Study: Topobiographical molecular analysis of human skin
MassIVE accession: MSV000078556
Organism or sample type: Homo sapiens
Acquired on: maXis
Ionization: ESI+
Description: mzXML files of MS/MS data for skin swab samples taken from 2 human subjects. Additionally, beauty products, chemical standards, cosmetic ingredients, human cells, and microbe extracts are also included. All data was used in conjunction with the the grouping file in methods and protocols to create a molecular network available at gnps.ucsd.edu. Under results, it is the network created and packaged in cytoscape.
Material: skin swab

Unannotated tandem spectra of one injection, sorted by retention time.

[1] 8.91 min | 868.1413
top (>50%): [115.1122; 117.0873; 173.1512]
high (15-50%): [95.0840; 144.1099; 171.1091; 175.1314; 191.1013; 193.1212; 221.2325; 231.1972; 233.1733; 237.1983; 245.1548; 307.2405; 365.1373; 389.2873; 389.3226; 409.3249; 412.3715; 414.4452; 418.2423; 473.3669; 485.2584; 553.3121; 651.9553; 687.4378; 859.6528; 865.5640; 865.6938; 865.7752; 866.5817]

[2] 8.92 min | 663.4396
top (>50%): [327.0778; 383.1399]
high (15-50%): [251.0446; 328.0803; 384.1397; 439.2016; 440.2012; 495.2624; 607.3888; 608.3969; 661.4662]
mid (4-15%): [117.0602; 117.0905; 119.0866; 141.1135; 203.0936; 240.1346; 245.1453; 252.0518; 259.1549; 273.1758; 294.7921; 308.1061; 309.1155; 326.0813; 329.0865; 363.2582; 365.1387; 367.1497; 441.1963; 460.7646; 483.3986; 551.3248; 552.3311; 609.3838; 631.4925]

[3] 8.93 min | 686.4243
top (>50%): [111.0685; 211.1373; 255.2404; 321.2471; 322.2154; 328.0753; 361.2370; 403.2432; 439.2024; 649.4673; 665.4407; 682.5475]
high (15-50%): [93.0707; 141.1159; 163.1088; 169.0933; 190.1679; 194.1558; 195.0989; 283.2600; 289.1539; 295.0243; 309.2090; 318.2059; 320.2449; 325.1306; 340.1159; 356.2188; 357.2853; 386.1396; 399.2472; 413.2600; 459.2551; 597.5089; 645.4885; 684.4684]

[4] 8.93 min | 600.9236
top (>50%): [115.1105; 597.9503; 598.4510]
high (15-50%): [117.0911; 173.1524; 174.1552; 175.1301; 214.1576; 231.1951; 261.1098; 269.7196; 272.1950; 301.7140; 317.1700; 319.1895; 365.1340; 385.8022; 386.2979; 405.3204; 524.4504; 598.9564]
mid (4-15%): [215.1631; 216.1841; 243.1741; 261.1417; 270.2178; 298.7411; 299.2480; 345.2044; 485.3431]

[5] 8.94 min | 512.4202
top (>50%): [211.1323]
high (15-50%): [193.1210; 212.1343]
mid (4-15%): [99.0441; 113.0590; 133.1008; 175.1120; 194.1264; 195.1364]
low (<4%): [101.0595; 119.0869; 129.0550; 157.1016; 165.1293; 213.1354]

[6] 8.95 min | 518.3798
top (>50%): [518.3871]
high (15-50%): [233.1149]
mid (4-15%): [108.0760; 123.1166; 135.1184; 147.1159; 171.1403; 183.0257; 191.1040; 193.0881; 195.1346; 196.1387; 212.1299; 235.1268; 245.1361; 298.3633; 337.1068; 451.7956; 476.4301; 495.8308; 499.2767; 516.3710]

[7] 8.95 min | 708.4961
top (>50%): [365.1346]
high (15-50%): [327.0795; 366.1397; 383.1394; 439.2056; 495.2584; 663.4531; 664.4567; 708.5063]
mid (4-15%): [107.0869; 109.0994; 115.0747; 133.0992; 137.1085; 267.1521; 273.1825; 329.0789; 335.1841; 339.2476; 363.2630; 364.2603; 384.1411; 440.2088; 443.2702; 467.3704; 507.3454; 523.8544; 552.3117; 607.3979; 648.5383; 665.4586; 677.4935; 693.5502; 705.4915; 706.4797; 706.5522]

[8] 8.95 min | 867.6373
top (>50%): [117.0894; 173.1531; 231.1940; 347.2754]
high (15-50%): [113.0934; 115.1133; 116.1157; 145.1212; 174.1493; 175.1301; 185.1328; 250.1985; 265.1132; 273.2022; 280.2333; 281.2660; 283.2582; 291.2155; 292.2342; 293.2309; 326.2735; 385.7961; 407.2961; 410.3109; 427.3052; 551.2842; 554.4418; 587.3437; 623.4398; 659.4901; 685.4448; 811.3526; 859.5037; 863.6204; 864.6056; 865.6021]

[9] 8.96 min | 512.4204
top (>50%): [211.1322]
high (15-50%): [175.1109; 193.1214]
mid (4-15%): [101.0592; 111.1168; 127.0791; 133.1009; 137.0946; 151.1133; 165.1287; 177.0847; 195.1361; 212.1384; 239.1529; 347.3666; 429.2942; 431.3631; 510.3967]
low (<4%): [91.0602; 95.0821; 99.0418; 119.0823; 120.0846; 142.0789; 152.1157; 163.1496; 209.1104; 213.0793; 221.1232; 243.1542; 282.2740; 343.1589; 352.2900; 427.3176; 437.4128; 492.5074]

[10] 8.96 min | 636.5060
top (>50%): [395.3658; 413.3758]
high (15-50%): [189.1105; 199.1355; 295.1904; 296.1935; 396.3719; 414.3813; 583.4719; 584.4738]
mid (4-15%): [96.0967; 105.0692; 109.0993; 123.1166; 131.0915; 147.1216; 153.0883; 157.1002; 162.9033; 175.1244; 187.0934; 241.1908; 253.1413; 283.2636; 311.1982; 311.2683; 343.2289; 353.3207; 356.2604; 359.2650; 415.3786; 602.4863; 617.4881; 633.4537; 633.9785; 634.4543]

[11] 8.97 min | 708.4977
top (>50%): [365.1329]
high (15-50%): [366.1414; 383.1401; 439.2018; 440.2053; 495.2648; 663.4504; 664.4559]
mid (4-15%): [99.0840; 100.0879; 109.0579; 113.0575; 135.1166; 170.9973; 191.1426; 193.0853; 267.1490; 309.2808; 312.2372; 327.0773; 343.2215; 367.1387; 379.2740; 384.1469; 415.3282; 422.3592; 467.3574; 496.2656; 497.3817; 553.3169; 607.3833; 663.5278; 665.4538; 671.6516; 702.4695; 705.5147]

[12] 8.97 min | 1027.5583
top (>50%): [365.1353; 366.1403]
high (15-50%): [685.4346]
mid (4-15%): [109.0953; 167.1095; 200.1465; 201.1266; 357.1278; 365.1906; 367.1428; 424.4497; 540.3043; 552.3212; 573.4094; 585.3781; 635.5012; 643.5003; 663.4497; 664.4583; 666.4675; 725.5198; 1023.7062; 1025.7086]
low (<4%): [163.0747; 496.2791; 665.4537; 686.4291; 1024.7900]

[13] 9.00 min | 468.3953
top (>50%): [195.1357]
high (15-50%): [135.1171; 159.1143; 177.1268]
mid (4-15%): [93.0708; 95.0973; 99.0444; 107.0842; 122.0666; 127.0747; 133.1062; 135.0815; 137.1373; 139.0758; 144.0909; 145.0997; 149.0928; 149.1318; 151.0216; 169.1214; 175.0166; 178.1274; 196.0194; 196.1425; 197.1511; 257.2384; 365.1302; 407.1760; 421.3515; 433.3727; 436.2703; 451.3744; 452.3753]

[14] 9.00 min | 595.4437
top (>50%): [140.0741; 151.0779; 170.1197; 173.1502; 188.1256; 254.2022; 257.1651; 279.1997; 295.1898; 313.1968; 409.3448]
high (15-50%): [91.0526; 133.1039; 165.0905; 169.1203; 175.1403; 177.1086; 183.1469; 185.1325; 193.0854; 214.1574; 230.1116; 243.1770; 261.1434; 265.1782; 269.7171; 279.2293; 283.2001; 293.2106; 294.1715; 301.2173; 397.3889; 425.3152; 447.3696; 469.3228; 593.4566]

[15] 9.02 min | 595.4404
top (>50%): [163.1497; 252.1745; 255.1544; 259.1649; 261.1853; 279.1962; 293.1767; 295.1836; 307.2571; 313.2000; 315.1813; 397.3870; 409.3445; 457.3065; 578.9602; 592.4630; 593.4803]
high (15-50%): [105.0734; 115.1111; 120.0890; 125.0990; 137.0999; 173.1307; 185.8908; 193.1187; 209.1537; 214.1546; 226.1808; 239.1269; 283.1902; 284.1814; 325.7839; 407.3607; 519.4005; 580.5495; 590.8752]

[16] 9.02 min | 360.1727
top (>50%): [163.0748]
high (15-50%): [105.0338]
mid (4-15%): [164.0772; 165.0797]
low (<4%): [142.0150; 221.1161; 356.2645]

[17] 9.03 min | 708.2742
top (>50%): [365.1356]
high (15-50%): [366.1385]
mid (4-15%): [495.2701; 551.3264; 607.3885; 608.3899; 664.4772; 705.5004; 705.5568; 706.5640]
low (<4%): [133.0833; 141.1114; 155.1295; 163.0735; 169.1229; 201.1126; 234.0796; 283.2371; 283.2616; 297.2109; 307.1154; 362.2675; 363.2520; 366.2175; 429.2724; 452.2695; 472.7405; 552.3198; 600.4537; 642.4170; 663.4616; 665.4576; 704.4894; 704.5081; 705.5187; 706.4972]

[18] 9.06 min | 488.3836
top (>50%): [327.2513]
high (15-50%): [143.0674; 328.2512; 452.3784]
mid (4-15%): [105.0754; 123.0835; 125.0640; 195.1435; 337.0963; 347.2518; 415.2570; 437.2923; 451.3759; 469.3850; 470.3958; 485.3500; 486.3571]

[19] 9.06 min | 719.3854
top (>50%): [599.4457; 717.4937]
high (15-50%): [107.0862; 109.0974; 131.0725; 141.1116; 173.1517; 175.1323; 209.1161; 214.0148; 226.9498; 230.1447; 236.0943; 269.2013; 272.1944; 281.1828; 309.2303; 309.2757; 310.1119; 325.3173; 341.1105; 361.2009; 395.2451; 421.3547; 425.2898; 425.3882; 429.3298; 438.2657; 450.2166; 456.3590; 515.4835; 563.3987; 596.4844; 600.4486; 651.3973; 716.8331]

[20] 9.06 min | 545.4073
top (>50%): [95.0821; 133.1016; 152.0789; 177.0821; 223.1589; 229.1459; 261.1484; 337.1271; 383.3283; 397.3666; 429.3728; 483.3640; 485.0834; 509.4256; 529.4072; 542.3808; 543.3755]
high (15-50%): [355.3082]

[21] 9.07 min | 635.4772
top (>50%): [173.1523; 626.9727; 627.4759; 627.9768]
high (15-50%): [115.1106; 117.0907; 175.1291; 231.1929; 233.1717; 283.2632; 628.4739; 629.4493; 629.9562; 630.4473; 632.5788; 633.4176; 633.4641]
mid (4-15%): [174.1586; 231.2289; 298.7440; 327.7616; 429.3780; 487.3171; 621.4155; 631.2876; 632.9702]

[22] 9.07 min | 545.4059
top (>50%): [261.1462]
high (15-50%): [107.0883; 109.0684; 143.1093; 152.1182; 155.0131; 157.1093; 171.1014; 177.1127; 177.1324; 182.0347; 191.0740; 195.1352; 196.1031; 199.1297; 224.1699; 227.0936; 273.1301; 283.3105; 329.2162; 361.0423; 383.3275; 384.3334; 456.8091; 527.3919; 542.4255; 543.3851; 543.4470]

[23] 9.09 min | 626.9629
top (>50%): [117.0913; 173.1510; 231.1907; 233.1745]
high (15-50%): [115.1120; 123.1167; 174.1534; 175.1330; 211.0944; 241.1992; 243.1700; 251.1778; 270.2203; 289.2392; 290.2361; 296.2212; 301.2209; 327.7554; 330.2391; 349.2593; 356.7802; 356.8351; 359.2616; 365.7839; 415.3123; 423.3588; 424.3709; 510.8855; 539.4271; 554.4170; 591.4505; 623.4761; 624.4515; 624.4889; 624.5455; 624.7992]

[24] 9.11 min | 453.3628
top (>50%): [119.0844; 137.1305; 185.1299; 203.1773; 215.1774; 393.3481]
high (15-50%): [93.0709; 109.1006; 141.1161; 147.1241; 151.1439; 163.1481; 165.0956; 171.1144; 176.1495; 179.1779; 187.1457; 191.1776; 205.1962; 233.1514; 241.1928; 243.2106; 244.2181; 253.1889; 255.2151; 263.1990; 263.2554; 272.2503; 273.1856; 274.1925; 301.2197; 394.3497; 407.3315; 435.3670; 436.3742; 451.1724]

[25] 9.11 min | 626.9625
top (>50%): [117.0901; 173.1514]
high (15-50%): [115.1108; 189.1496; 214.1545; 231.1961; 232.1958; 233.1723; 269.7176; 298.7392; 299.2322; 301.2129; 327.7641; 345.2020; 357.7956; 359.7516; 411.3609; 623.4800; 624.5436; 624.7957; 625.1349]
mid (4-15%): [173.1833; 191.1097; 211.0971; 243.1705; 300.1796; 301.7213; 313.2763; 330.7424; 357.2816; 412.3652; 430.2739; 466.3171; 625.4395]

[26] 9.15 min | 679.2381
top (>50%): [365.1344]
high (15-50%): [283.2618; 337.1032; 338.1035; 366.1399; 677.4808]
mid (4-15%): [95.0819; 120.0890; 141.1089; 165.0879; 215.1449; 233.0754; 247.1388; 260.9282; 266.0562; 267.1676; 324.2174; 325.2169; 327.0807; 339.1073; 342.2094; 365.1999; 367.1401; 383.1353; 404.2046; 450.8329; 495.2779; 578.3955; 640.4630; 657.9087; 663.4587; 664.4454; 664.4947; 676.4608; 676.6114; 677.5961]

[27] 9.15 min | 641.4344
top (>50%): [637.9659; 638.4664]
high (15-50%): [638.9673; 639.4658]
mid (4-15%): [115.1110; 173.1556; 232.1992; 243.1749; 295.1914; 629.4527; 629.9547]
low (<4%): [174.1599; 231.1916; 272.1991; 272.7064; 283.2661; 301.2179; 387.2698; 429.2816; 487.3259; 630.4489; 637.8819; 638.5687; 638.6146; 638.9010]

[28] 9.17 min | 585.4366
top (>50%): [411.3602]
high (15-50%): [412.3650; 583.4404]
mid (4-15%): [95.0870; 107.0533; 107.0866; 109.0642; 136.1193; 147.1171; 154.0961; 168.1082; 173.1234; 173.1569; 174.1550; 174.9798; 183.1019; 185.1313; 201.1379; 221.1055; 227.1505; 239.1807; 253.1635; 261.1723; 265.1458; 265.1879; 278.1805; 295.1889; 296.1902; 317.1741; 337.1072; 350.2370; 397.3825; 397.7869; 413.1715; 553.4406; 585.4390]

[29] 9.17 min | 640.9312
top (>50%): [637.9663; 638.4695; 638.9709]
mid (4-15%): [115.1095; 117.0904; 173.1529; 214.1545; 243.1771; 272.1996; 295.1933; 317.1728; 318.1826; 371.2398; 429.2890; 629.4551; 629.9545; 630.9620; 637.5342; 637.8079; 638.5328]
low (<4%): [185.1318; 213.1084; 389.2555; 411.3616; 545.3674; 637.4705; 639.3766]

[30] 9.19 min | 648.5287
top (>50%): [337.1019]
high (15-50%): [323.2926; 338.1051; 646.4761]
mid (4-15%): [93.0728; 112.0851; 117.0875; 141.1160; 147.0775; 173.1341; 175.1281; 199.1550; 215.1770; 233.1718; 237.1159; 245.1550; 272.1519; 279.1596; 291.1683; 298.1851; 303.2324; 310.6901; 311.2884; 333.2399; 333.2937; 349.2035; 355.3381; 361.2418; 371.2301; 396.3687; 561.4264; 564.4755; 631.5077; 632.5170; 645.4608; 648.5294]

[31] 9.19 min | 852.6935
top (>50%): [283.2622; 852.7045]
high (15-50%): [284.2628; 641.4346]
mid (4-15%): [95.0884; 111.1169; 123.9365; 153.0909; 155.1072; 175.1259; 209.1680; 231.1897; 266.2218; 279.2327; 289.2291; 301.0656; 305.2437; 306.1719; 309.1360; 315.2907; 337.1018; 349.2667; 355.0721; 493.3206; 543.9570; 592.3646; 690.4809; 701.4481; 764.5756; 765.5568; 814.5563; 819.5460; 841.6169; 849.6171; 850.0442; 851.0911]

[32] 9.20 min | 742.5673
top (>50%): [262.2524; 562.5195; 724.5714]
high (15-50%): [280.2643; 309.2801; 544.5094; 563.5176; 725.5753; 726.5784]
mid (4-15%): [105.0694; 124.1159; 133.1004; 134.0737; 135.1163; 161.1321; 260.2416; 263.2509; 267.1797; 269.7151; 272.1924; 281.2625; 282.2743; 283.2606; 284.1882; 301.9149; 361.2390; 365.1378; 461.2894; 487.2748; 487.3019; 545.5098; 580.5377; 707.5536; 733.5487; 741.0550; 742.5712]

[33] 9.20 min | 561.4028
top (>50%): [561.4092]
mid (4-15%): [105.0714; 109.0269; 131.0772; 135.0770; 139.1392; 175.1299; 191.1813; 201.1663; 206.1313; 228.1016; 244.1507; 250.1580; 251.1275; 255.2316; 257.2450; 259.1778; 260.2287; 262.2403; 305.1674; 309.2900; 365.1986; 367.3256; 369.3441; 397.1847; 403.2302; 522.4056; 523.4291; 524.4338; 526.2195; 532.5138; 543.5031; 547.5243; 559.3937; 559.4257; 559.4845]

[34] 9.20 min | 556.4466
top (>50%): [521.4192]
high (15-50%): [209.1173; 522.4235; 523.4191]
mid (4-15%): [95.0861; 97.0620; 101.0610; 109.0601; 110.0694; 117.0690; 141.1091; 147.0655; 149.0965; 191.1428; 193.1243; 194.1534; 195.1409; 205.1249; 210.1181; 211.1280; 221.1530; 227.1263; 239.1655; 241.1559; 256.1747; 277.2132; 283.2639; 299.2573; 301.2002; 301.2831; 371.0934; 374.2280; 539.4313; 553.3970; 554.4195; 554.4532]

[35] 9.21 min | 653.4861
top (>50%): [337.1040; 653.4913]
high (15-50%): [338.1076; 371.2346; 651.5203]
mid (4-15%): [105.0347; 117.0862; 125.0590; 139.0697; 147.1172; 155.0652; 157.0945; 167.1071; 183.1039; 191.1428; 221.1500; 231.1988; 237.1528; 261.1886; 283.2538; 307.1434; 307.2632; 308.2419; 313.1974; 314.2221; 321.2389; 341.2101; 361.2373; 371.1742; 379.2658; 380.2520; 505.3195; 615.5134; 637.5284; 650.5322; 651.4791]

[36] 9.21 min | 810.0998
top (>50%): [283.2630; 284.2655; 365.1360]
high (15-50%): [115.0764; 115.1120; 117.0890; 133.0869; 153.0949; 173.1519; 184.0737; 203.1592; 231.1948; 233.1746; 275.2010; 307.2061; 327.2245; 341.8861; 366.0997; 369.2982; 482.3597; 501.2963; 503.3862; 557.4172; 621.4583; 622.5276; 695.6891; 806.5847; 807.5563; 808.5577]
mid (4-15%): [227.2047; 338.1138; 371.3490; 539.4456]

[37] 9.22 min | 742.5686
top (>50%): [262.2526; 562.5181; 724.5716; 725.5746]
high (15-50%): [263.2546; 309.2762; 544.5027; 563.5237]
mid (4-15%): [87.0603; 91.0602; 109.0933; 141.0878; 149.0613; 173.1229; 189.1360; 219.1734; 243.1730; 250.2588; 283.2615; 298.7415; 305.1848; 318.2277; 330.2344; 331.1925; 385.2578; 403.2207; 487.3033; 532.5082; 546.5143; 547.5288; 564.0789; 564.5239; 726.5652; 727.5762; 739.5103; 740.5002]

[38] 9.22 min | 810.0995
top (>50%): [173.1525; 283.2615]
high (15-50%): [115.1101; 117.0888; 174.1535; 175.1321; 231.1952; 233.1700; 284.2644; 365.1336; 807.6031; 808.0858; 808.5901]
mid (4-15%): [151.1170; 159.1394; 176.1284; 212.1402; 251.1589; 276.1582; 290.2395; 291.1954; 307.1642; 371.2394; 505.3507; 526.3334; 527.3099; 554.3748; 555.4192; 724.4979; 774.9384; 801.5991; 806.5917; 807.5415; 807.6779]

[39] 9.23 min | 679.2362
top (>50%): [365.1361]
high (15-50%): [337.1046; 366.1365]
mid (4-15%): [217.1560; 267.1156; 283.2589; 284.2616; 338.1051; 676.4920; 677.4892; 677.5006; 677.6127]
low (<4%): [133.0849; 166.1139; 199.1438; 205.1932; 219.1823; 261.1500; 263.1683; 267.2349; 269.1331; 269.2440; 313.3204; 331.2359; 363.2544; 367.1402; 379.2413; 394.2263; 495.2656; 496.2673; 552.3193; 641.4630; 675.5140; 675.5929; 676.6033; 677.0422]

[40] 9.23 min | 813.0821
top (>50%): [809.6130; 810.1149; 810.6147; 811.1133; 813.0912]
high (15-50%): [115.1105; 173.1536; 233.1723; 283.2564; 365.1333]
mid (4-15%): [117.0877; 169.1178; 178.1103; 190.1600; 211.0932; 214.1575; 272.1960; 284.2665; 299.2379; 315.1834; 337.3099; 347.2780; 366.1401; 366.2860; 407.2965; 429.2816; 493.3642; 650.4391; 752.3418; 802.0937; 808.6855; 809.4858; 810.7097]
